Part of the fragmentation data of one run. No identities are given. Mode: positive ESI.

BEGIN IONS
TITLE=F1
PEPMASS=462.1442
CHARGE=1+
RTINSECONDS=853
407.1267 100
446.2206 44
445.1325 13
297.1256 8
454.9863 7
407.7824 3
403.2303 3
417.2441 3
257.0608 3
END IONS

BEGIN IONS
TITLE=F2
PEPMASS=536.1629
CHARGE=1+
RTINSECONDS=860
299.0602 100
281.0497 76
149.0441 59
415.0346 45
344.9744 24
359.0273 15
167.0544 14
221.0830 12
184.0721 11
341.0158 10
223.0618 9
476.8683 8
326.9637 6
239.0937 6
417.8549 6
104.1064 6
147.0649 4
225.0420 3
355.0679 2
END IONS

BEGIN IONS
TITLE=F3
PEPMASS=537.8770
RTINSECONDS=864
419.8504 100
478.8630 65
322.9134 42
149.0441 30
299.0601 26
360.8368 24
304.9029 24
281.0497 21
301.0573 20
300.0607 17
282.0505 14
283.0473 14
417.0334 12
453.8546 12
263.8996 12
436.8520 9
184.0725 9
346.9716 9
394.8417 9
416.0344 8
435.8440 8
344.9719 6
167.0547 5
345.9762 5
150.0430 5
151.0406 5
361.0240 4
281.9102 4
377.8418 3
104.1058 3
376.8303 3
221.0837 3
437.8563 3
360.0251 3
239.0914 3
223.0634 3
END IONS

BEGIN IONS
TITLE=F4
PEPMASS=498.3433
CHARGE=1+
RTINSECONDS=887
184.0723 100
185.0760 40
186.0767 30
104.1065 6
480.3317 2
END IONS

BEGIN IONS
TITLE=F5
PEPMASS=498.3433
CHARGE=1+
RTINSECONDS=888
480.3853 100
184.0091 72
184.9867 32
185.9914 26
443.1207 7
435.3776 6
478.3480 5
453.3094 5
481.4062 5
479.4443 3
END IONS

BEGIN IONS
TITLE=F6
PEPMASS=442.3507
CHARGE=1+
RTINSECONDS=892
397.3014 100
271.1485 28
379.2320 13
424.3530 9
425.3728 7
242.1863 4
239.1580 4
383.3875 3
361.2446 2
END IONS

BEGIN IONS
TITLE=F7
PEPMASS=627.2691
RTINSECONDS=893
465.2581 100
341.2542 64
609.2965 13
442.3911 7
563.4622 6
571.2962 5
567.4921 4
581.6983 4
395.3242 4
522.3216 3
339.2691 3
541.4479 3
546.5924 3
269.2657 3
564.4985 3
610.3400 3
446.4391 3
454.2908 3
535.4211 2
582.5477 2
466.1436 2
556.0877 2
462.2203 2
592.1949 2
572.0403 2
566.4205 2
END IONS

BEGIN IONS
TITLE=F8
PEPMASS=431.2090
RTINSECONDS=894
431.2089 100
225.0427 12
98.9838 12
208.9518 5
225.0663 4
161.0717 3
95.0253 3
210.9493 2
337.1908 2
361.0254 2
281.1289 1
320.9178 1
343.0132 1
311.2938 1
140.9855 1
END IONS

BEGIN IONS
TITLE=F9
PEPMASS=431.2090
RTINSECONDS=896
224.9689 100
320.8735 74
318.9919 33
343.0463 26
375.1552 26
413.3200 25
337.2391 20
237.0232 18
311.3012 11
386.3153 9
161.0777 9
368.3410 8
208.9599 6
211.0154 6
281.2507 6
312.3204 6
140.9738 6
414.3440 5
340.9337 5
321.9564 5
371.1858 4
225.8940 4
207.1311 4
387.1025 4
94.9947 4
341.9410 4
320.0627 3
344.1064 3
385.3473 3
367.2061 3
326.2344 3
370.3818 2
400.7019 2
415.0902 2
END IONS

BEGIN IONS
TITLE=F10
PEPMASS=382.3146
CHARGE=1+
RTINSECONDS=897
103.0427 100
175.1433 60
364.2505 43
337.2524 33
365.3256 22
324.0090 11
327.0258 10
347.4148 9
321.8111 5
338.3785 4
350.4131 4
354.3489 3
284.2794 3
319.0355 3
296.1354 3
325.1661 3
279.1859 3
252.1866 3
305.7668 2
138.0937 2
303.3181 2
292.0889 2
339.2950 2
END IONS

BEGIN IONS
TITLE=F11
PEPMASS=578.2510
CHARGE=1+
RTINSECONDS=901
321.9909 100
560.2809 98
449.1851 45
267.9983 13
294.0484 12
488.3283 11
533.7709 10
518.3691 9
249.9658 8
494.3340 6
561.3326 5
278.0748 5
532.6096 4
501.3083 4
504.2479 4
393.1332 4
263.1002 4
517.4006 3
505.4937 3
322.9790 3
437.4408 3
265.2571 3
490.3745 3
548.3774 2
571.5160 2
449.9883 2
520.4741 2
313.2599 2
515.3436 2
END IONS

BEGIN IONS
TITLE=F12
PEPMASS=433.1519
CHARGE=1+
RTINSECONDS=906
377.1207 100
320.9767 59
335.2299 58
322.9440 24
415.3430 22
279.0291 15
388.2088 11
347.0838 9
271.2056 8
226.0637 7
275.1467 7
225.0793 6
370.3383 6
397.3625 6
127.0901 5
387.1274 5
416.3041 5
378.0358 5
215.1957 5
227.0920 5
223.1354 5
141.1755 4
245.0103 4
319.0492 3
307.3072 3
210.9842 3
289.3062 3
269.1381 3
353.2477 3
208.9611 3
322.0476 3
323.9610 3
369.2868 2
313.2785 2
345.0999 2
213.0523 2
END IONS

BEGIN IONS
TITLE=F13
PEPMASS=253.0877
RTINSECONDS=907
235.1786 100
210.9925 60
195.0840 39
217.2392 23
207.2122 20
193.1512 14
151.1871 13
197.1859 7
165.1498 6
169.1396 6
235.9933 5
211.9478 4
139.0831 4
171.2028 4
195.8765 4
133.1263 4
199.1776 3
183.0622 3
135.1514 3
127.1067 3
124.9460 2
225.1973 2
194.1964 2
END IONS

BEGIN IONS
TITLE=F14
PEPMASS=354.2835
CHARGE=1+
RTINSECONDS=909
103.0574 100
175.0815 71
337.2880 36
309.1325 7
308.1875 5
267.0529 3
END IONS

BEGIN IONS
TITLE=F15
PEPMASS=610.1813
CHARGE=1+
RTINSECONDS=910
355.0681 100
285.0084 32
221.0833 28
299.0603 21
281.0500 15
149.0440 15
239.0936 14
184.0723 12
400.9833 12
415.0348 9
418.9938 6
344.9742 5
266.9986 4
425.3253 3
225.0408 3
167.0544 2
326.9643 2
END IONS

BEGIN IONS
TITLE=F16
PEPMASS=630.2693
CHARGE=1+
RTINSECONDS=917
481.1970 100
585.3337 31
584.6588 25
612.4507 12
613.4036 6
341.2527 6
567.5286 6
466.2696 5
570.0642 4
531.1663 4
481.9905 3
595.2497 3
611.6440 3
583.6109 3
335.3631 3
549.4602 2
END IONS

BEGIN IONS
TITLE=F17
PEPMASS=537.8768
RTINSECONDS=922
478.8630 100
419.8508 51
299.0598 26
417.0335 25
301.0572 22
281.0499 22
322.9131 21
149.0442 20
304.9024 16
300.0609 15
282.0500 14
283.0469 13
416.0354 12
360.8376 11
453.8546 10
436.8541 7
346.9725 5
415.0338 5
150.0432 5
435.8466 5
223.0624 4
361.0225 4
184.0734 4
167.0541 3
263.8991 3
359.0289 3
151.0412 3
341.0152 3
360.0302 2
221.0832 2
345.9775 2
537.8742 2
273.7495 2
END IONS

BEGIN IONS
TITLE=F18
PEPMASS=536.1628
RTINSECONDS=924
299.0605 100
281.0499 76
415.0347 60
149.0441 46
359.0270 15
344.9747 15
221.0835 12
476.8682 11
503.1052 10
223.0625 9
167.0546 9
341.0164 8
239.0939 6
417.8557 4
326.9651 4
147.0651 3
297.0798 3
225.0416 2
END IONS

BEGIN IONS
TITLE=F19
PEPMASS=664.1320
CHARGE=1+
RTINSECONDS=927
646.4671 100
607.6016 58
647.5797 55
479.4033 48
645.5040 43
608.5363 37
621.5923 23
601.4509 19
618.6126 18
566.5056 18
551.4735 17
620.3877 13
588.4131 10
184.0506 10
603.5781 10
382.2783 9
262.1494 9
523.4984 8
627.3464 8
475.5826 8
265.2689 8
439.3726 7
427.5040 7
549.5755 7
614.5906 7
489.2473 6
483.9557 6
632.4488 6
576.3486 6
292.3056 6
381.4561 6
564.2442 6
311.0974 6
629.6982 5
435.3680 5
552.5117 5
END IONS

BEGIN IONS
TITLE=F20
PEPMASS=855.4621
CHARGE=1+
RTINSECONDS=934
670.1996 100
726.3600 99
614.1136 16
725.6442 13
727.1635 6
837.5762 6
668.8265 5
671.3002 4
768.5518 3
767.5520 2
734.4106 2
END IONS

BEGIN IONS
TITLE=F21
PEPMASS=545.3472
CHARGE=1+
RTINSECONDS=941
184.0722 100
146.9811 44
104.1066 40
486.2656 29
340.2911 16
185.0772 13
105.1103 6
339.2882 5
303.7105 5
100.1120 4
362.2788 4
477.0747 4
91.9827 4
447.5091 4
179.8659 4
359.0721 4
127.9019 4
END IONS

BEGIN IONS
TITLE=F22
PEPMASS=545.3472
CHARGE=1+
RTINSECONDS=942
486.3650 100
527.4131 81
528.5187 22
485.3697 22
500.3748 20
482.3942 19
184.1571 15
501.3388 8
526.7524 7
487.2913 6
499.3480 6
457.3276 6
413.3538 5
185.1805 5
489.4179 4
464.3370 4
446.1928 4
420.4507 4
370.3734 4
529.3332 4
335.2763 3
455.1519 3
273.0535 3
359.3852 3
432.4286 2
194.8330 2
473.8084 2
434.2638 2
469.4654 2
503.8953 2
497.2899 2
162.1118 2
471.9939 2
369.3430 2
511.6115 2
208.0243 2
END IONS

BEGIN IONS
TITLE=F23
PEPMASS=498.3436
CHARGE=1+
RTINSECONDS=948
480.3867 100
479.4094 68
184.0476 34
185.0285 12
104.0893 8
186.0288 7
478.4297 5
105.1217 3
END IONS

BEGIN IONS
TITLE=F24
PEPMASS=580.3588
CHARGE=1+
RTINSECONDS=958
183.9997 100
550.2182 52
562.4576 20
535.3964 18
324.0039 6
433.3669 6
561.7703 4
434.3043 4
524.1328 3
549.2997 3
522.4389 3
482.4376 3
521.2388 3
336.2128 2
END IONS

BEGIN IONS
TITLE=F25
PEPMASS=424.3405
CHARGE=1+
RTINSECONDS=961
365.2648 100
406.2841 22
407.3513 21
263.2413 20
379.3482 12
245.1950 8
230.1880 8
270.2971 5
221.2758 5
366.3112 5
361.2913 5
151.1123 2
367.1645 2
137.1432 2
END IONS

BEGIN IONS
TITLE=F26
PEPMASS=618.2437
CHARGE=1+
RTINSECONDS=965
478.3352 100
225.9421 95
600.2878 89
574.4437 59
305.9457 34
601.4276 14
345.9185 12
573.3710 12
516.4108 11
288.9586 9
559.4908 7
344.0363 6
500.4310 6
497.2912 5
558.4542 5
520.6414 5
184.1142 5
555.4481 5
273.1776 4
583.4053 3
541.2112 3
415.2852 3
519.5127 3
560.3906 3
290.0433 3
457.2261 3
575.2882 3
582.2993 2
588.3566 2
479.2205 2
167.1641 2
477.3876 2
557.4469 2
END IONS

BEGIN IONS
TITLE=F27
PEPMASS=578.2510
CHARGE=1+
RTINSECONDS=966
560.2902 100
322.0106 61
488.2558 15
517.3266 4
268.0316 4
249.9816 3
293.9836 3
501.2157 3
561.3658 3
324.0395 3
518.4110 3
437.3923 3
520.4044 2
504.3928 2
END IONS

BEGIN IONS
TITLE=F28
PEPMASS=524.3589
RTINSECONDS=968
183.9771 100
506.3488 53
505.3693 22
184.9665 21
479.2410 12
185.9898 8
478.3392 7
496.3956 6
339.2133 4
461.2886 3
507.3402 3
504.3620 2
END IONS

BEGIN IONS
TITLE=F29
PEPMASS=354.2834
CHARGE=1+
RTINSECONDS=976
103.0498 100
175.1092 74
337.2898 32
336.2937 10
309.3204 5
END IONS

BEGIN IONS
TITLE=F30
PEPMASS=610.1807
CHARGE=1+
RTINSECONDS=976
355.0682 100
285.0085 28
221.0833 27
299.0603 20
149.0441 17
184.0723 16
281.0497 13
400.9831 12
239.0937 12
415.0347 8
418.9943 7
344.9741 5
266.9975 5
203.0067 5
425.3227 4
133.0853 3
262.0807 3
225.0417 3
167.0552 2
END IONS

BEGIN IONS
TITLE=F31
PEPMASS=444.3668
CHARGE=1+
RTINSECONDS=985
385.3650 100
367.3303 73
399.2691 72
381.3731 59
145.0406 44
265.3042 35
373.3353 35
427.3959 33
426.3400 28
363.2925 25
283.3048 22
297.2225 16
386.4122 14
247.3074 13
311.2842 11
269.3041 11
339.2733 9
239.2215 9
337.2812 8
255.2446 8
137.1610 8
157.1365 7
388.2993 7
209.2685 7
341.1815 7
123.1181 5
429.2117 5
192.9953 5
382.1884 5
100.1383 5
351.3324 5
409.2807 5
204.1590 4
144.0978 4
203.2466 4
402.8306 4
END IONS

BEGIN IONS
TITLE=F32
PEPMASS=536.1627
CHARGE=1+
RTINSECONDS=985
299.0607 100
281.0501 75
149.0443 60
415.0352 42
344.9749 21
359.0273 16
476.8683 15
167.0546 13
417.8557 13
221.0832 11
341.0159 11
223.0627 10
326.9640 7
239.0936 5
184.0725 5
320.9188 4
225.0424 4
147.0650 4
503.1040 3
358.8439 3
355.0665 3
104.1068 2
100.1114 2
END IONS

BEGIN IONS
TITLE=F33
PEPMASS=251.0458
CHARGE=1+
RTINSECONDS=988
233.2072 100
117.0917 31
215.2463 17
205.1309 15
193.1302 14
175.0736 13
209.1452 12
223.1203 10
191.1469 9
206.9799 8
99.0961 7
151.1494 7
164.1821 6
141.1133 6
195.0599 6
149.0520 5
232.1307 5
165.1864 4
133.1139 4
125.0907 4
109.1370 3
169.0755 3
208.2610 3
121.1122 3
194.0419 3
242.7313 3
113.1505 3
155.1281 3
221.2794 2
166.8900 2
177.2137 2
219.1168 2
END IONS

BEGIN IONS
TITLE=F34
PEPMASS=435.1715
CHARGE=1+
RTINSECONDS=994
228.8962 100
379.0680 82
182.9695 11
417.3510 5
164.9585 4
322.8540 2
END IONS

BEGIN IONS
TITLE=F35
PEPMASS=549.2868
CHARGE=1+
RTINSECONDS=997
531.4259 100
504.3448 63
489.3351 47
491.2357 38
493.3709 29
532.3452 29
435.2538 26
530.6528 23
486.5338 18
451.4571 16
313.2567 14
503.3967 14
490.4466 12
540.8394 12
473.2678 12
433.9600 11
487.5334 9
444.3759 9
367.3095 9
321.2576 9
450.4487 9
519.7240 8
237.1706 8
505.3713 8
514.3920 7
219.1786 7
462.3685 6
475.3385 6
495.2041 6
507.2977 6
364.4074 6
534.5765 6
437.3330 5
184.0180 5
383.3368 5
373.2147 5
END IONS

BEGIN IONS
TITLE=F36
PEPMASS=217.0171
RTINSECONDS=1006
175.9485 100
199.1169 57
157.0891 56
173.1525 51
155.0821 21
129.1461 15
175.0225 7
111.1315 7
145.1294 5
161.1837 5
158.0887 4
130.1053 4
197.1349 3
143.1191 3
114.0546 3
171.1217 3
END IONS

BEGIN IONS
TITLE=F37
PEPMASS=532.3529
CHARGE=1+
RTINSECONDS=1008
375.1705 100
431.2329 77
487.2953 24
391.3105 4
319.1084 4
532.3497 4
100.1118 3
472.8734 3
END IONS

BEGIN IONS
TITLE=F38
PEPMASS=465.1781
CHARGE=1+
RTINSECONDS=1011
409.1334 100
433.1902 99
387.1928 78
447.3276 61
259.0203 48
420.3750 43
448.2464 33
419.3632 23
213.0691 11
113.1300 11
405.3598 10
446.4059 10
307.2321 7
285.1738 6
407.3505 6
421.3264 6
402.3778 6
377.2025 6
255.1656 5
367.3843 5
424.0187 5
229.0645 4
434.0717 4
331.1605 4
283.2403 3
437.2206 3
351.2605 3
404.3753 3
321.3179 3
353.3066 3
123.0227 3
290.2784 3
406.3574 3
128.1514 2
195.1376 2
308.3075 2
END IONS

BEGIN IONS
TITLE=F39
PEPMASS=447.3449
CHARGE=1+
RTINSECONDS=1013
289.1114 100
431.1165 92
141.1213 59
429.2989 44
307.2292 41
402.3310 17
405.3096 13
391.1769 13
430.3572 12
387.2422 9
366.3370 8
389.1437 7
384.2745 7
148.9870 7
403.4505 7
343.2472 4
388.3054 4
373.7932 4
259.2175 3
100.1221 3
153.1751 3
371.3351 2
335.2771 2
187.0890 2
412.3465 2
383.1908 2
418.3383 2
411.3121 2
283.2515 2
338.2629 2
407.1035 2
END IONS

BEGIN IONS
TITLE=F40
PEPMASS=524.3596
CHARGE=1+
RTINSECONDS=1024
184.0724 100
104.1067 45
185.0761 34
186.0769 20
524.3582 16
105.1099 12
506.3498 8
463.2164 6
167.9792 2
END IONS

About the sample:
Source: Mus musculus
Mass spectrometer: LTQ Orbitrap Velos Pro
Preparation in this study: Lung homogenized in ammonium bicarbonate; MPLEx chloroform/methanol extraction, lipid (organic) phase analysed by LC-MS/MS on LTQ Orbitrap Velos Pro, positive mode.
Treatment: mock inoculation (PBS)
Material: lung
Method: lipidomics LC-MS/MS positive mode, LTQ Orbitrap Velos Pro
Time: 7 days
Study: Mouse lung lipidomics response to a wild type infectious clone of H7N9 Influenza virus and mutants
